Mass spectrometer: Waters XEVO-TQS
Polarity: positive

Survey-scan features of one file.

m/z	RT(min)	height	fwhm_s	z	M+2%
139.817	5.69	1.5e7	70	-	-
165.234	5.69	1.4e7	66	-	-
165.362	5.69	8.7e6	47	-	-
124.259	5.75	1.8e7	66	-	-
139.625	5.75	1.1e7	183	-	-
123.619	5.75	1.1e7	57	-	-
139.945	5.80	1.3e7	199	-	-
140.265	5.80	9.8e6	183	-	-
140.009	5.85	1.4e7	190	-	-
140.201	5.96	1.4e7	202	-	-
139.689	5.96	1.2e7	196	-	-
140.137	6.01	1.3e7	187	-	-
540.622	6.12	7.6e6	92	-	-
584.021	6.27	8.2e6	47	-	-
474.242	6.33	8.2e6	92	-	-
562.513	6.33	7.9e6	22	-	-
139.561	6.38	8.2e6	85	-	-
711.270	6.85	8.1e6	57	-	-
584.533	6.96	8.2e6	66	-	-
562.193	7.01	7.9e6	171	-	-
562.513	7.12	8.2e6	38	-	-
459.839	7.17	7.9e6	73	-	-
518.154	7.22	7.8e6	57	-	-
606.424	7.33	9.0e6	60	-	-
562.065	7.33	7.7e6	108	-	-
606.488	7.49	8.4e6	25	-	-
540.110	7.59	8.6e6	82	-	-
540.430	7.75	9.0e6	158	-	-
584.213	7.80	8.9e6	73	-	-
606.232	8.12	8.5e6	113	-	-
118.241	8.28	2.0e7	167	-	-
496.262	8.28	8.3e6	51	-	-
117.857	8.33	1.9e7	249	-	-
118.369	8.33	1.4e7	243	-	-
118.433	8.33	7.9e6	91	-	-
117.921	8.38	2.0e7	161	-	-
117.729	8.38	1.3e7	240	-	-
665.696	8.38	9.9e6	439	-	-
754.410	8.49	1.1e7	306	-	-
563.922	8.49	7.6e6	37	-	-
622.746	8.54	9.0e6	158	-	-
622.810	8.54	7.9e6	63	-	-
348.007	8.59	1.3e8	19	-	-
348.135	8.59	1.3e8	9	-	-
150.381	8.59	1.9e7	69	-	-
445.693	8.59	9.3e6	120	-	-
150.189	8.65	2.9e7	82	-	-
149.740	8.65	2.1e7	82	-	-
118.049	8.65	2.0e7	167	-	-
117.793	8.65	1.6e7	249	-	-
798.063	8.65	1.2e7	452	-	-
798.447	8.65	1.0e7	195	-	-
534.669	8.65	1.0e7	319	-	-
753.770	8.65	1.0e7	335	-	-
534.925	8.65	9.0e6	51	-	-
608.280	8.65	7.9e6	78	-	-
446.525	8.70	1.0e7	256	-	-
579.028	8.70	7.9e6	72	-	-
577.620	8.70	7.7e6	158	-	-
797.935	8.75	1.0e7	366	-	-
797.871	8.75	9.5e6	161	-	-
754.602	8.75	8.0e6	154	-	-
150.060	8.81	3.1e7	56	-	-
149.804	8.81	2.3e7	91	-	-
118.305	8.81	2.0e7	164	-	-
798.191	8.81	1.4e7	294	-	-
798.511	8.81	1.1e7	376	-	-
797.999	8.81	1.1e7	449	-	-
666.720	8.81	8.4e6	154	-	-
797.807	8.81	8.3e6	167	-	-
621.658	8.81	8.3e6	167	-	-
150.125	8.86	2.8e7	59	-	-
118.177	8.86	2.4e7	161	-	-
149.932	8.86	2.4e7	66	-	-
150.317	8.86	2.4e7	72	-	-
118.113	8.86	2.3e7	167	-	-
117.985	8.86	2.1e7	249	-	-
150.445	8.86	1.3e7	56	-	-
117.665	8.86	1.1e7	240	-	-
754.538	8.86	1.0e7	322	-	-
608.152	8.86	8.8e6	91	-	-
606.360	8.86	8.6e6	179	-	-
753.706	8.86	7.7e6	154	-	-
427.833	8.95	2.7e7	25	-	-
427.769	8.95	2.7e7	18	-	-
150.253	8.95	2.5e7	72	-	-
753.834	8.95	1.2e7	297	-	-
622.682	8.95	1.1e7	436	-	-
798.383	8.95	1.1e7	635	-	-
490.629	8.95	9.5e6	135	-	-
507.720	9.00	3.9e7	9	-	-
149.996	9.00	3.0e7	63	-	-
149.868	9.00	2.5e7	78	-	-
149.676	9.00	1.8e7	72	-	-
149.612	9.00	1.2e7	59	-	-
754.474	9.00	1.1e7	512	-	-
666.656	9.05	1.2e7	322	-	-
401.779	9.05	8.7e6	218	-	-
578.772	9.05	7.7e6	34	-	-
540.110	9.11	8.1e6	53	-	-
